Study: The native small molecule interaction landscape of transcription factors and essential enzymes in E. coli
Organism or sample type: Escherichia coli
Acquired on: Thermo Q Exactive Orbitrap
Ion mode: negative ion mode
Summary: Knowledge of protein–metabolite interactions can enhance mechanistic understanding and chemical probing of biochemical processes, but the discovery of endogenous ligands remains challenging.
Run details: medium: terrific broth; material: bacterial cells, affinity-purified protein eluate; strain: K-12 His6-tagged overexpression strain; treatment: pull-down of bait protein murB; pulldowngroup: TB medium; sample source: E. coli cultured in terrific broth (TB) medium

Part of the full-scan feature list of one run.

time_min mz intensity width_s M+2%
6.00 154.946 5.9e5 223 -
6.00 177.076 1.8e5 275 -
6.02 172.957 1.1e6 237 -
6.06 157.122 1.5e6 15 -
6.08 167.052 1.7e5 117 -
6.16 170.978 2.6e5 258 -
6.25 130.050 2.8e5 430 -
6.29 294.831 1.8e5 50 -
6.29 350.860 1.3e5 28 -
6.31 216.853 6.3e5 66 -
6.33 227.165 2.1e5 9 -
6.35 217.853 1.5e5 84 -
6.42 120.065 2.2e5 430 -
6.46 239.871 3.9e5 61 -
6.48 116.927 9.6e6 77 -
6.48 117.927 1.2e6 77 -
6.48 240.870 9.9e5 60 -
6.48 272.883 9.0e5 62 -
6.48 293.175 9.0e5 10 -
6.48 238.869 7.2e5 60 -
6.48 237.871 6.5e5 61 -
6.48 234.872 6.0e5 58 -
6.48 242.872 3.9e5 61 -
6.48 236.870 3.6e5 60 -
6.48 118.925 3.1e5 77 -
6.48 114.933 2.6e5 77 -
6.48 196.902 2.3e5 108 -
6.48 273.883 2.0e5 64 -
6.48 236.105 1.4e5 5 -
6.50 171.138 8.1e5 12 -
6.50 309.170 1.4e5 9 -
6.60 221.121 3.6e5 7 -
6.71 185.154 2.2e5 21 -
6.71 313.238 2.2e5 6 -
6.77 221.121 1.9e6 5 5
6.83 447.134 1.4e5 7 -
6.85 199.169 2.0e6 7 -
6.85 193.071 1.1e6 7 6
6.87 318.207 1.5e6 5 -
6.87 165.040 1.4e6 12 -
6.87 166.039 1.3e5 14 -
6.89 279.917 4.8e5 9 -
6.89 158.892 3.5e5 107 -
6.89 350.896 2.6e5 5 -
6.89 270.207 2.4e5 7 -
6.89 348.899 2.0e5 5 -
6.89 352.893 1.4e5 5 -
6.91 277.144 1.5e5 9 -
6.91 444.972 1.3e5 6 -
6.93 412.966 2.1e5 7 -
6.93 368.976 1.6e5 7 -
6.95 316.935 1.3e5 5 -
6.95 314.938 1.3e5 5 -
6.97 213.185 4.8e5 9 -
7.00 299.259 2.0e5 7 -
7.02 121.064 5.2e5 17 -
7.04 164.894 3.6e5 106 -
7.10 156.894 5.1e5 107 -
7.12 161.912 2.3e5 67 -
7.14 227.201 9.1e6 6 -
7.14 161.893 3.6e5 107 -
7.16 346.238 1.7e5 5 -
7.16 341.280 1.7e5 6 -
7.18 184.983 1.0e6 5 -
7.18 162.892 9.0e5 107 -
7.18 160.891 6.1e5 107 -
7.20 159.893 6.1e5 107 -
7.20 361.205 3.7e5 5 -
7.20 226.181 3.3e5 11 -
7.20 120.995 2.3e5 5 -
7.24 297.152 3.4e6 7 -
7.24 648.418 2.2e6 5 -
7.24 439.112 2.2e5 8 -
7.24 452.232 1.7e5 5 -
7.26 265.147 1.2e8 6 4
7.26 239.059 6.3e6 7 11
7.26 223.028 3.7e6 7 9
7.26 365.072 1.6e6 6 6
7.26 240.058 7.6e5 7 6
7.26 224.027 5.0e5 7 -
7.26 212.074 4.0e5 438 -
7.26 553.284 3.1e5 5 -
7.26 408.205 2.4e5 5 -
7.26 594.962 2.3e5 5 -
7.26 253.217 2.0e5 7 -
7.26 305.140 1.6e5 5 -
7.26 445.258 1.4e5 6 -
7.28 241.217 3.3e6 7 -
7.28 409.259 1.4e5 6 -
7.32 265.108 1.4e6 5 -
7.32 385.165 5.2e5 6 -
7.32 145.049 4.7e5 6 -
7.32 431.170 3.0e5 6 -
7.32 180.841 2.5e5 68 -
7.32 178.843 2.3e5 68 -
7.32 119.049 2.0e5 5 -
7.32 453.285 1.7e5 6 -
7.32 397.332 1.4e5 7 -
7.34 134.893 2.0e6 111 -
7.34 321.174 1.4e6 5 7
7.34 136.890 6.4e5 110 -
7.34 165.073 2.1e5 33 -
7.36 271.227 2.2e5 7 -
7.36 497.311 1.9e5 6 -
7.36 279.232 1.7e5 7 -
7.38 311.168 6.1e6 8 5
7.38 541.337 2.0e5 5 -
7.38 125.899 1.5e5 10 -
7.40 279.163 3.2e5 5 -
7.42 309.174 1.3e6 5 -
7.42 228.965 3.2e5 17 -
7.42 381.337 2.2e5 6 -
7.42 267.232 1.8e5 8 -
7.44 255.232 9.3e7 6 1
7.44 345.210 4.3e5 5 -
7.44 105.000 3.0e5 5 -
7.44 195.905 2.2e5 14 -
7.46 194.905 1.2e6 16 -
7.46 123.901 4.4e5 89 -
7.46 272.883 3.4e5 14 -
7.46 277.129 1.8e5 105 -
7.46 125.899 1.4e5 9 -
7.48 221.103 2.9e5 6 -
7.48 135.893 2.3e5 111 -
7.48 117.018 1.5e5 474 -
7.50 353.200 6.9e5 5 -
7.50 299.026 1.7e5 8 -
7.52 374.244 2.1e5 5 -
7.54 281.248 4.6e6 6 -
7.54 196.983 2.8e6 6 -
7.54 218.985 7.9e5 7 -
7.54 156.012 5.7e5 5 -
7.54 356.000 4.6e5 5 -
7.54 425.109 3.7e5 7 -
7.54 385.177 3.0e5 5 -
7.54 402.006 2.5e5 6 -
7.54 136.006 1.5e5 6 -
7.56 325.184 2.9e7 7 5
7.56 293.179 3.0e6 5 4
7.56 397.226 3.6e5 5 -
7.56 183.010 2.4e5 7 -
7.56 768.491 1.8e5 5 -
7.56 731.477 1.5e5 6 -
7.58 269.248 2.2e6 8 2
7.58 788.975 8.6e5 5 -
7.58 299.259 2.8e5 6 -
7.58 441.251 2.0e5 5 -
7.60 163.060 5.7e5 22 -
7.60 279.123 1.7e5 5 -
7.62 485.278 5.7e5 5 -
7.62 193.071 2.7e5 7 -
7.64 529.304 4.9e5 5 -
7.66 339.199 6.7e6 7 5
7.66 573.331 3.7e5 5 -
7.66 617.357 2.5e5 5 -
7.68 135.044 2.3e6 6 -
7.68 347.243 8.6e5 6 -
7.70 389.254 5.5e5 42 6
7.70 307.195 4.0e5 5 -
7.74 337.205 3.1e6 5 -
7.74 295.264 3.4e5 5 -
7.76 267.091 4.3e6 6 -
7.76 251.059 1.2e6 6 -
7.76 413.196 5.3e5 7 -
7.76 268.090 5.0e5 6 -
7.76 269.087 4.5e5 6 -
7.76 252.058 1.6e5 5 -
7.78 148.076 1.8e5 456 -
7.82 283.264 7.5e7 5 2
7.82 381.231 2.8e6 4 -
7.82 473.282 3.9e5 5 -
7.82 423.384 2.5e5 7 -
7.82 417.249 1.6e5 36 -
7.84 125.899 1.4e5 26 -
7.86 321.210 7.6e5 5 -
7.88 165.040 1.4e6 8 -
7.88 425.257 1.1e6 5 -
7.88 239.059 8.9e5 7 -
7.88 149.008 3.2e5 13 -
7.88 166.039 1.4e5 10 -
7.90 313.078 1.5e6 5 -
7.90 314.077 2.8e5 5 -
7.90 297.047 2.7e5 8 -
7.90 315.075 1.9e5 5 -
7.90 351.220 1.8e5 4 -
7.92 469.283 7.0e5 6 -
7.94 513.309 3.4e5 5 -
7.96 564.343 3.2e5 5 -
7.96 163.112 1.5e5 8 -
8.02 297.279 2.1e5 5 -
8.02 389.218 1.6e5 54 -
8.04 223.028 7.6e5 6 -
8.04 365.236 4.2e5 5 -
8.12 409.262 2.0e5 6 -
8.22 311.295 9.6e5 5 -
8.22 295.122 7.3e5 5 -
8.22 207.138 1.6e5 19 -
8.24 375.275 4.5e5 5 -
8.24 465.430 2.8e5 6 -
8.24 385.259 2.1e5 48 -
